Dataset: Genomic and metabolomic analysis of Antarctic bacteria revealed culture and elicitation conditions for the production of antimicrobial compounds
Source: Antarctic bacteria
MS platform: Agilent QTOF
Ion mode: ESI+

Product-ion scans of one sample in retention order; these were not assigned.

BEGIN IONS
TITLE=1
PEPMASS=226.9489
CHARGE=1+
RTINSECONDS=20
107.0613 100
END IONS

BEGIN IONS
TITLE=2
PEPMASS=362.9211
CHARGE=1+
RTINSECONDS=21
62.9796 2
82.9482 2
116.9913 2
143.0311 2
147.0126 2
159.0277 8
160.0659 4
168.9911 2
185.0425 74
186.0453 7
203.0517 100
204.0518 5
205.0179 2
240.0860 2
257.9518 4
260.9867 3
273.0549 6
276.1413 2
301.1219 2
302.1415 2
306.1021 2
347.0953 8
END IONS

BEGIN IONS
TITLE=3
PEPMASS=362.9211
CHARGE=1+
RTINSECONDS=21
55.0164 39
55.0520 18
95.0595 12
104.9946 14
111.0264 39
116.9942 11
124.0394 14
137.9222 14
150.0565 18
161.0058 11
165.0155 13
180.9823 14
184.9908 16
185.0337 17
185.0689 20
190.1205 23
192.0981 24
203.0561 100
205.9549 14
234.0935 27
244.1024 15
274.1001 15
END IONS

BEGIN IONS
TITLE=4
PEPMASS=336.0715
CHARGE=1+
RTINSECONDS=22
126.9787 4
156.0019 4
158.0475 4
159.0322 15
186.0393 48
187.0372 10
201.0132 2
249.0485 4
272.0795 3
273.0766 3
276.1347 2
296.1477 6
318.1368 1
319.0933 7
321.0607 2
322.0652 1
336.0720 100
END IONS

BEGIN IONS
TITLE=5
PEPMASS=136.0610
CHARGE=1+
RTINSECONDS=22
52.0325 3
53.0116 4
53.0379 4
55.0315 5
67.0300 5
70.0643 4
81.0050 4
81.0555 5
82.0389 6
92.0234 16
92.0513 6
93.0402 4
93.0576 6
94.0414 11
94.0696 6
95.0696 4
97.0731 4
108.0529 5
109.0512 12
119.0367 100
120.0404 9
136.0638 93
END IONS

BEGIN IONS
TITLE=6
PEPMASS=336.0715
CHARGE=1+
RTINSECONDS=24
111.1130 6
201.0220 5
307.0597 2
334.3034 2
336.0728 100
END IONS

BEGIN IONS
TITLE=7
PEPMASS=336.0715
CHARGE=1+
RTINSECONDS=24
97.0297 17
159.0330 3
179.0936 9
186.0373 60
211.0339 14
237.0339 4
248.0009 5
250.8190 5
260.9184 3
268.2572 8
272.0878 3
277.0671 4
291.0467 6
300.9156 3
304.1333 13
310.0651 4
319.1098 6
322.0527 8
334.3798 2
336.0750 100
END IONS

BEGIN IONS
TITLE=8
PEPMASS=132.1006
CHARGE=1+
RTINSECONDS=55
58.0679 83
59.0764 36
60.0834 100
73.0305 50
74.0621 18
77.0423 23
78.0375 58
79.0411 12
91.0584 61
94.0671 41
102.9569 29
105.0749 27
106.0736 39
107.0566 88
114.0930 22
117.0600 13
118.0749 24
119.0554 12
END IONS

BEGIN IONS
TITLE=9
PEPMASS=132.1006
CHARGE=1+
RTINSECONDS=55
51.0272 13
58.0688 100
59.0760 56
60.0849 24
61.0881 6
65.0393 6
66.0379 6
67.0567 5
73.0319 15
77.0438 19
78.0387 11
80.0565 16
91.0597 16
93.0610 13
93.0724 5
104.0536 20
106.0678 14
107.0630 13
115.0624 7
117.0594 5
119.0411 7
120.0753 5
END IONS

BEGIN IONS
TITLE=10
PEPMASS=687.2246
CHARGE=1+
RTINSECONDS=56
399.3756 1
588.4585 1
687.2323 100
END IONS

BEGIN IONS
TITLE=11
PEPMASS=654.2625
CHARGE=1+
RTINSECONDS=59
199.0346 15
210.0437 21
211.0529 17
213.0667 19
226.0424 19
237.0305 46
272.0445 16
293.0578 22
295.0749 26
324.1101 17
324.1333 19
350.1048 15
364.1269 17
378.1466 16
393.1243 18
404.1425 18
406.1610 15
537.2189 16
608.2590 21
636.2548 28
637.2631 16
654.2651 100
END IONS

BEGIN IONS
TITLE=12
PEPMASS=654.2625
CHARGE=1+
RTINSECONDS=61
124.9920 29
139.9697 46
155.9633 28
183.0214 42
196.0369 28
236.0114 32
237.0350 36
244.0653 38
251.0262 33
267.0681 30
296.0650 41
308.0915 59
320.0631 34
321.0477 36
322.0428 54
358.0667 29
376.1389 42
394.1474 29
409.1256 47
418.1374 33
609.2616 51
654.2643 100
END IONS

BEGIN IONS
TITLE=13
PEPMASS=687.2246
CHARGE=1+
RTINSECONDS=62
235.9690 1
388.0226 1
470.9964 1
687.2243 100
END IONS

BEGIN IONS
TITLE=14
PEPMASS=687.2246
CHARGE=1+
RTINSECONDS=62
191.1431 1
232.7969 1
245.0253 1
304.9908 1
382.0724 1
408.0894 1
598.1873 1
625.1892 1
669.2060 1
684.9953 1
687.2236 100
END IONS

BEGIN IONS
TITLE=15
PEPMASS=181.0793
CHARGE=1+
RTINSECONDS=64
99.0284 2
111.0350 4
122.0725 1
125.1044 1
135.0813 7
137.0992 2
151.1090 8
153.0446 4
154.0491 19
156.0718 9
163.0702 7
163.8772 1
164.9548 4
181.0828 100
END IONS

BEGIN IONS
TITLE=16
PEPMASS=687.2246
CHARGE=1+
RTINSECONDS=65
165.0925 1
194.1411 1
259.9529 1
307.0076 1
331.0040 1
341.0699 2
381.0550 1
455.1220 1
470.0781 1
488.0911 2
565.1451 1
568.3309 1
572.6919 1
615.1658 1
633.1603 1
651.1758 1
652.1921 1
668.2474 1
671.2346 1
683.3200 1
685.1483 1
687.2228 100
END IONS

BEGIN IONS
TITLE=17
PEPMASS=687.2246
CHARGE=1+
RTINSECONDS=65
84.0710 9
126.1146 7
276.9924 5
278.9955 4
279.0196 4
304.9298 3
346.0299 4
359.0144 4
378.0574 3
393.0360 3
438.0875 3
475.0903 3
491.0945 3
494.1007 3
515.1254 4
589.1636 3
652.2102 4
654.1797 3
669.2045 23
670.2037 14
671.2013 5
687.2203 100
END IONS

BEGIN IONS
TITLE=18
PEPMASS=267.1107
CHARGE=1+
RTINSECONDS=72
84.0771 5
124.0179 5
140.0504 9
167.0580 26
169.0703 9
181.0726 6
182.0423 5
193.0741 5
195.1080 6
207.0846 14
208.0948 9
211.0845 22
212.0723 5
221.0610 5
221.0993 6
223.0838 74
224.0658 13
224.0818 13
249.1024 14
251.1086 13
251.1363 6
267.1079 100
END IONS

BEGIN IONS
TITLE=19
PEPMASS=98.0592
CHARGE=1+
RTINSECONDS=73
53.0369 6
54.0317 11
55.0548 7
56.9407 8
58.0669 6
58.9560 4
60.0138 4
69.0546 9
70.0628 96
71.0666 5
71.9499 2
72.0407 7
75.0046 3
79.0292 2
98.0575 100
END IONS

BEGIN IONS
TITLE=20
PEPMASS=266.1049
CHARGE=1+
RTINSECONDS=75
125.0285 40
130.0602 46
144.0837 38
152.0301 28
167.0567 39
182.0488 100
184.0426 49
201.0944 30
206.0784 25
207.0834 25
211.0819 27
212.0930 52
220.1039 27
222.1035 56
223.1572 40
223.8074 36
224.0627 59
240.0661 32
241.0964 34
248.1102 34
249.0750 34
251.0252 29
END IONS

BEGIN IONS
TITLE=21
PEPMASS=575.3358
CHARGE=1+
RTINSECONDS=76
54.9896 2
56.0208 5
96.0464 2
100.0086 6
108.9299 2
112.0084 3
138.0578 2
161.0938 2
169.0774 2
201.0881 15
215.0665 45
216.0702 3
243.0944 4
333.1799 3
361.2115 77
362.2135 26
363.2093 3
400.4630 5
415.1876 100
416.1901 21
417.1878 8
443.2261 6
END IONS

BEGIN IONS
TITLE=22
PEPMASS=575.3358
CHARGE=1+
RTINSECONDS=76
69.0417 5
70.0367 3
72.0144 6
80.0197 7
84.0155 14
84.0504 22
98.0304 5
100.0086 40
102.0596 7
112.0068 14
122.0595 4
138.0176 4
152.0338 4
161.0921 6
165.0629 4
183.0740 5
184.0605 7
201.0880 28
202.0876 4
215.0688 100
216.0712 11
243.0954 7
END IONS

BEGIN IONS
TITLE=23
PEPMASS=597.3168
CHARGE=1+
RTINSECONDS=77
122.9714 8
151.0606 9
155.0440 12
195.0755 9
196.0561 9
209.0480 8
224.0763 7
237.0813 10
255.0558 8
350.1694 15
351.1866 9
355.1599 13
356.1628 7
365.1849 100
366.1861 27
393.1754 11
437.1724 8
465.1958 16
508.2451 17
522.2538 7
550.2907 20
551.3001 7
END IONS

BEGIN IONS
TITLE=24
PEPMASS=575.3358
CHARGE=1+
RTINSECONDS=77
100.0082 6
133.0536 3
154.0514 3
161.0935 9
165.0641 3
201.0884 13
202.0868 3
215.0678 100
216.0714 18
244.0942 3
283.0878 3
284.0926 4
333.1833 3
339.0220 3
354.3779 3
361.2083 32
362.2262 7
415.1353 3
415.1881 22
416.1851 8
451.1870 7
544.1371 3
END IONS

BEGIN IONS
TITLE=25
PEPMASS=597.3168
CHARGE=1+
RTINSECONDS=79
106.0600 1
251.0798 1
309.1633 1
321.2252 1
336.1853 1
347.2074 1
365.2140 1
366.2105 1
393.2110 1
410.2241 1
437.1456 1
452.1972 1
467.3340 1
550.3250 1
551.3290 2
597.3237 100
END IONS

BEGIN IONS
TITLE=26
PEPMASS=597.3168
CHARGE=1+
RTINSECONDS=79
92.0424 9
106.0610 14
137.0757 7
182.0750 7
201.1269 10
223.1037 12
237.1127 13
255.0949 19
265.1280 7
282.1767 12
292.1560 12
350.1667 7
350.1994 13
350.2163 10
355.1945 19
365.2101 34
366.2216 18
455.2060 8
508.2859 8
534.3178 12
551.3165 7
597.3186 100
END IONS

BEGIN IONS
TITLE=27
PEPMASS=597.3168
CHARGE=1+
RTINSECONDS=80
102.0868 7
183.1096 7
201.1181 6
208.0913 5
237.1148 5
255.0933 5
256.0965 10
256.1232 6
265.1067 5
309.1651 5
355.1941 11
365.2162 34
366.2142 7
410.2243 10
421.2337 7
456.2176 7
465.2340 5
508.2674 6
512.1575 6
550.3096 7
551.3199 6
597.3204 100
END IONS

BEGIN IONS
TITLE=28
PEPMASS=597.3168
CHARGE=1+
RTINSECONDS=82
84.0814 11
106.0616 9
123.0039 13
137.0801 9
182.0999 15
201.1283 13
208.0981 9
225.1203 8
239.1358 9
255.0947 15
356.1919 12
365.2136 61
366.2127 17
383.2267 9
410.2274 9
421.2338 8
455.2028 17
455.2326 10
465.2266 10
508.2692 9
550.3199 16
597.3203 100
END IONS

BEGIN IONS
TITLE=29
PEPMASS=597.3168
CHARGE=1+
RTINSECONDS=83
140.0709 1
165.0946 2
240.1019 1
366.2098 1
451.2834 2
508.2665 1
524.3096 1
535.3241 1
597.3206 100
END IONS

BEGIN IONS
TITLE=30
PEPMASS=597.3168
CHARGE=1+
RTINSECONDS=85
84.0796 1
140.0618 1
151.1025 2
165.0986 2
199.1406 3
255.0844 2
280.7169 1
284.0987 1
295.1255 2
323.0712 1
337.1870 2
344.0532 2
352.0213 2
372.1154 1
385.1844 1
401.2619 1
451.2978 2
483.2364 3
496.1804 1
509.1758 1
580.3153 1
597.3217 100
END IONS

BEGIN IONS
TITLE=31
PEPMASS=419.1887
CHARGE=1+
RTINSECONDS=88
95.0540 100
113.0638 18
124.9984 16
139.0168 47
151.0214 8
167.0115 11
169.0349 11
183.0408 78
186.0441 14
195.0511 13
214.1030 8
222.0488 9
227.0871 13
263.0407 33
289.0525 13
291.0367 66
292.0294 13
295.1552 9
298.1248 14
307.0727 27
308.0799 10
402.1437 11
END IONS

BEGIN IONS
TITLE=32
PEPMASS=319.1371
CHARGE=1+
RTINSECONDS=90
69.0677 8
72.0778 7
78.0325 4
105.0421 17
118.0394 6
118.0612 4
124.1086 5
126.0950 6
145.0213 5
160.0473 100
161.0487 13
162.0898 6
189.0605 6
197.1116 5
213.1100 4
228.0946 5
228.1126 9
236.1066 5
237.1121 4
244.0565 6
249.1116 7
264.0986 5
END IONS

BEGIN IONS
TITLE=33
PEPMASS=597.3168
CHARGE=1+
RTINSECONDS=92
130.0845 1
148.0700 1
228.1321 2
243.0488 1
255.0915 1
285.8260 1
308.0287 1
329.1226 1
373.2992 1
384.2003 1
445.0722 1
455.2090 1
475.2029 1
477.1715 1
517.1095 3
554.3244 1
565.3724 1
566.2588 4
568.2268 1
579.3412 2
581.0984 1
597.3190 100
END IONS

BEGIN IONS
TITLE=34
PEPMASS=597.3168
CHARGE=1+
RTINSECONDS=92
123.0893 2
145.0473 2
201.1210 2
227.1310 2
274.1800 1
296.1466 2
315.1271 1
330.1142 2
387.1821 3
401.2336 5
417.2363 3
439.1817 2
457.1598 2
481.3334 2
488.2863 2
495.3098 1
508.2599 2
522.3819 2
554.2268 1
565.1504 2
581.2901 1
597.3205 100
END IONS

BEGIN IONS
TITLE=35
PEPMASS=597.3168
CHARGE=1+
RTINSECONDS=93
84.0783 43
123.0017 10
140.0698 20
145.0708 10
155.0771 19
174.0675 15
201.1220 46
223.1065 14
247.0621 10
309.1964 10
322.1762 11
337.1884 10
351.2090 19
362.2141 16
365.2150 59
366.2185 29
392.2270 10
410.2148 19
411.2140 13
437.1108 10
458.1551 12
597.3231 100
END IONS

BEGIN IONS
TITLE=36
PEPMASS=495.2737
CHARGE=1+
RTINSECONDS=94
70.0690 4
86.0950 7
151.0876 6
164.0642 3
171.0597 3
205.1201 6
224.1277 2
232.0673 3
274.1038 5
294.0812 4
298.1113 3
340.1779 5
348.1386 3
363.1811 6
380.2453 3
384.2326 2
397.1791 3
431.2017 3
470.1712 4
477.0904 4
478.1156 3
495.2754 100
END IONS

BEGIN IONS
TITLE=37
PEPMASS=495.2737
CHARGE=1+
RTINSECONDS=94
72.0807 8
136.0781 4
140.1389 13
150.0507 11
185.0185 6
190.1206 10
201.0497 4
234.1403 4
236.1006 4
249.0641 5
269.1190 6
283.1568 5
294.1776 5
313.0926 4
342.0888 7
348.1851 6
432.2807 4
449.1574 5
450.2802 7
462.1548 6
469.1988 4
495.2771 100
END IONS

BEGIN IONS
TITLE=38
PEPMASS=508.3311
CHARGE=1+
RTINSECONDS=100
223.0715 16
263.1338 5
267.1128 3
370.2306 2
408.1620 2
435.1813 3
451.2540 1
467.1741 4
484.3188 4
491.3455 4
506.2186 2
508.3305 100
END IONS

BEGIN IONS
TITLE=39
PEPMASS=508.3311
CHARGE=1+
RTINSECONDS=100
119.0821 5
122.0595 4
152.1007 4
201.0732 7
215.1002 7
237.1585 6
247.1447 4
256.1125 3
263.0037 7
270.1041 6
305.2161 4
355.3210 4
424.1014 4
432.2741 4
449.3245 6
464.2524 4
472.1666 5
475.3734 5
491.1519 6
492.2815 6
493.1534 5
508.3310 100
END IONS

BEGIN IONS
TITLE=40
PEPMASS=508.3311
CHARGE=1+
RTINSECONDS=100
150.0900 37
151.0967 35
221.1289 38
228.0972 30
251.1454 27
255.9522 42
262.1702 36
263.1051 27
273.0975 28
317.2158 23
333.2159 23
364.2340 27
377.1962 40
386.1231 48
405.2270 29
420.2570 23
422.2158 53
447.0680 34
463.2880 25
464.2744 31
495.2692 28
508.3371 100
END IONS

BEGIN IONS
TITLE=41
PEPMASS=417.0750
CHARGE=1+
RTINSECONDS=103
67.0536 1
95.0795 1
98.0576 2
143.0553 1
144.0627 5
159.0415 1
187.0376 100
188.0404 20
189.0375 2
205.1508 1
231.0442 11
240.0992 1
258.1900 1
259.1946 3
298.0803 1
306.0948 2
317.1006 1
351.2749 2
359.1127 1
381.1311 1
382.2417 1
401.2423 5
END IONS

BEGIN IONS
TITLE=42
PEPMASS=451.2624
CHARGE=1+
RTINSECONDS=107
111.0611 2
185.0892 3
186.0819 2
187.0790 6
203.0029 8
235.1153 4
238.0776 2
257.1284 7
283.0906 3
285.1039 2
289.1197 3
326.2090 5
327.1997 17
343.0573 6
388.1467 3
389.0346 1
407.2752 4
410.0369 3
434.2237 3
436.1353 1
451.2666 100
END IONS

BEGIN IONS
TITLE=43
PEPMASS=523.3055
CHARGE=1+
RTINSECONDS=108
116.0694 3
142.0316 2
149.0740 7
227.1354 2
278.1342 2
291.0643 2
302.1566 2
325.1094 1
344.1756 2
400.1897 4
404.2404 2
412.0975 3
449.2896 2
458.2919 3
476.3021 2
482.0099 1
483.1649 1
491.0782 2
505.1930 2
507.2001 3
508.1506 3
523.3080 100
END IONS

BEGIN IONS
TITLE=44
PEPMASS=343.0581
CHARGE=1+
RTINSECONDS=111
73.0484 12
139.0406 5
168.0730 4
177.1101 5
231.0819 6
232.0837 10
246.0652 5
259.0782 12
285.0476 9
286.0627 5
287.0674 32
288.0778 11
299.0777 9
308.2173 5
314.0539 4
315.0665 69
316.0370 5
316.0645 16
317.0648 10
317.0854 6
330.0555 8
343.0590 100
END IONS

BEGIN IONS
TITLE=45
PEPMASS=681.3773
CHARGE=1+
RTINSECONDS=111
184.0704 8
312.9351 2
369.0780 2
520.3171 3
536.4229 3
567.2650 4
581.4320 2
594.1323 3
594.2839 4
650.3448 2
665.0840 2
667.4989 2
681.3788 100
END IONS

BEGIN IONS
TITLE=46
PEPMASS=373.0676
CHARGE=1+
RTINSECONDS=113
74.0576 4
84.0827 10
136.0789 5
180.1357 5
256.1310 8
313.0432 13
341.0479 31
343.0569 3
344.9992 8
356.0665 4
356.3299 6
358.0540 21
358.2865 5
359.0459 4
373.0726 100
END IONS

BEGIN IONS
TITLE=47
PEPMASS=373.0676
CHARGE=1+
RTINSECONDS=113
67.0509 23
69.0681 25
85.0942 20
86.1050 28
97.0980 22
102.0893 52
104.0589 22
145.0703 20
182.0466 18
185.0784 20
186.0598 25
218.0718 53
231.0776 20
246.0709 58
257.0607 51
274.0603 100
275.0644 25
285.0505 56
299.0714 23
329.0450 18
330.0537 57
331.0544 36
END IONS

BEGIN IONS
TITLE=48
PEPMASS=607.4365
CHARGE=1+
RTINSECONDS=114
122.0561 2
136.0709 2
145.1394 1
150.0853 1
167.1156 8
168.1212 2
179.0810 1
193.0962 1
196.1220 1
221.1285 3
267.1302 12
268.1346 1
278.1505 2
306.1701 1
348.2901 1
363.3002 2
444.1375 2
463.3131 1
464.3176 1
464.3395 1
604.5298 1
607.4440 100
END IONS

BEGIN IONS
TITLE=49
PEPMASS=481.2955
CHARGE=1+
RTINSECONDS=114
58.0721 35
95.0297 19
122.0268 23
123.0613 19
180.0961 36
191.0744 28
192.1324 23
221.1209 25
224.1134 26
237.1341 24
239.0950 23
266.1899 31
284.9978 35
321.2206 34
379.2357 25
392.2424 100
407.2677 21
418.2991 45
434.2955 27
435.3206 25
463.2870 27
481.3008 80
END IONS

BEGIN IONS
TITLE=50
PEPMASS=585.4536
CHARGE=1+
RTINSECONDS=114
128.1069 2
157.1211 1
168.1028 1
185.1273 3
201.1205 2
227.1002 1
227.1397 100
228.1411 13
229.1480 2
239.1463 1
341.3167 4
359.3266 14
360.3250 3
369.3420 1
387.3483 1
441.3316 2
546.2225 1
END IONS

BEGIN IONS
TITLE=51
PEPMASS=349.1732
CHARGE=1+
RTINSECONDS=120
78.0922 4
113.0337 9
150.0503 4
177.0498 4
183.1327 3
188.0990 4
219.8277 11
225.1488 24
229.1529 3
237.1466 17
243.1460 2
263.2127 3
269.1976 1
311.1985 3
322.1450 2
331.2143 8
332.1262 4
332.2776 6
349.1750 100
END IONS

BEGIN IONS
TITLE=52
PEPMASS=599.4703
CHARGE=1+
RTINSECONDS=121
72.0435 3
72.0810 1
72.8831 1
84.0778 1
87.0995 3
128.1077 2
133.0836 2
168.1110 2
225.9404 1
227.1402 96
228.1431 10
229.1431 2
355.3292 2
373.3394 25
374.3522 4
425.3002 1
455.3409 1
592.8519 1
599.4733 100
END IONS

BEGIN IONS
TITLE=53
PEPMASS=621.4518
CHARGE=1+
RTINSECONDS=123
108.9985 4
119.9896 10
136.0162 14
167.0632 100
182.9626 7
223.0820 12
236.0503 5
249.0639 8
267.0758 38
268.0749 20
278.0949 23
374.1411 17
377.2717 7
379.2599 11
409.2923 7
419.3499 4
423.1591 5
458.2755 8
477.2793 7
523.2803 12
577.4595 5
578.4290 7
END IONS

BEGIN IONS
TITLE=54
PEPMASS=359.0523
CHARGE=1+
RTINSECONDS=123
102.0506 4
156.9744 9
158.9913 5
184.9668 25
186.9779 14
230.0302 4
233.0073 7
243.0758 5
274.1090 6
275.0286 14
285.0053 32
288.0247 12
288.9872 14
303.0031 45
304.0162 7
312.9984 65
314.0058 11
315.0072 5
316.0273 13
331.0069 100
332.0121 71
333.0079 19
END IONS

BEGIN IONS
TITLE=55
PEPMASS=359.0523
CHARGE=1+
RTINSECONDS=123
74.9998 13
104.9826 16
156.9761 22
168.9740 13
184.9705 15
187.0700 13
200.0037 11
202.0193 15
203.0276 11
218.0132 11
229.0085 13
231.0266 16
232.0299 13
257.0049 52
259.0230 26
261.0001 9
275.0183 23
276.0260 17
284.9988 100
285.9997 30
291.0710 13
312.9923 23
END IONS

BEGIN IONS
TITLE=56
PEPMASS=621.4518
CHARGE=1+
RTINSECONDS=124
227.1378 1
243.1270 1
340.1589 1
347.8993 1
371.8512 1
395.3317 2
575.4366 2
618.7228 1
621.4562 100
END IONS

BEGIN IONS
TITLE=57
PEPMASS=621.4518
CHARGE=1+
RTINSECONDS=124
62.9805 5
114.0588 2
166.1087 3
167.1150 3
168.1238 2
223.1092 2
250.1842 2
264.0349 2
267.1328 5
278.1437 2
306.1750 3
323.2081 3
324.2061 3
332.0702 3
391.2827 2
395.3306 3
408.2549 2
423.2213 3
449.2485 2
477.3242 2
478.3218 5
621.4578 100
END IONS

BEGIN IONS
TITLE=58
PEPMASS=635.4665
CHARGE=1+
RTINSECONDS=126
107.0872 1
167.1159 7
168.1255 1
194.1025 1
221.1226 1
223.1393 1
249.1168 2
261.1324 1
267.1343 7
268.1466 1
292.1598 1
391.3251 1
411.3396 1
447.3438 1
491.3402 2
492.3513 1
523.3791 1
585.0829 1
599.4562 1
635.4748 100
END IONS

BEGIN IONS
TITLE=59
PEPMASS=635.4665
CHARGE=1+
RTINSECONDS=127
81.0266 89
118.0455 100
267.0722 35
278.0910 52
451.0221 30
492.2984 38
550.1979 49
END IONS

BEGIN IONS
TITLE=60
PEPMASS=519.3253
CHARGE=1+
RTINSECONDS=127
74.0491 79
109.0137 28
111.9691 63
121.0478 51
161.0490 25
200.9778 33
202.9980 100
203.9955 77
205.0125 21
270.0539 14
276.9806 18
361.0378 41
461.2578 35
501.2820 60
END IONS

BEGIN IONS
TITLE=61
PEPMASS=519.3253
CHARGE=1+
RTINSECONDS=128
118.0858 11
126.0861 13
189.0620 2
203.0614 5
209.0832 9
225.0505 3
233.0889 2
280.2185 6
305.2258 2
387.0923 4
409.0375 9
503.1824 7
505.3955 6
519.3284 100
END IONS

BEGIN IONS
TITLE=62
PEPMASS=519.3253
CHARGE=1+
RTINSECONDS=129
59.0619 34
79.0524 71
89.0590 18
107.0848 40
140.0690 25
143.0927 38
167.1087 100
168.1081 44
256.0931 23
304.0133 37
326.0664 28
338.1648 18
352.0974 56
367.1585 46
444.2827 27
450.0885 19
491.1336 40
519.3197 43
END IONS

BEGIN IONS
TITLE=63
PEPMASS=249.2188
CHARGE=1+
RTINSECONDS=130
55.0180 9
67.0135 9
69.0336 8
81.0269 12
83.0420 10
85.0187 100
93.0218 12
95.0373 54
97.0325 7
107.0347 24
109.0530 13
111.0276 13
121.0500 31
123.0651 8
135.0663 12
139.0577 14
149.0809 32
163.0897 26
168.0849 9
205.0679 9
231.1557 41
232.1538 9
END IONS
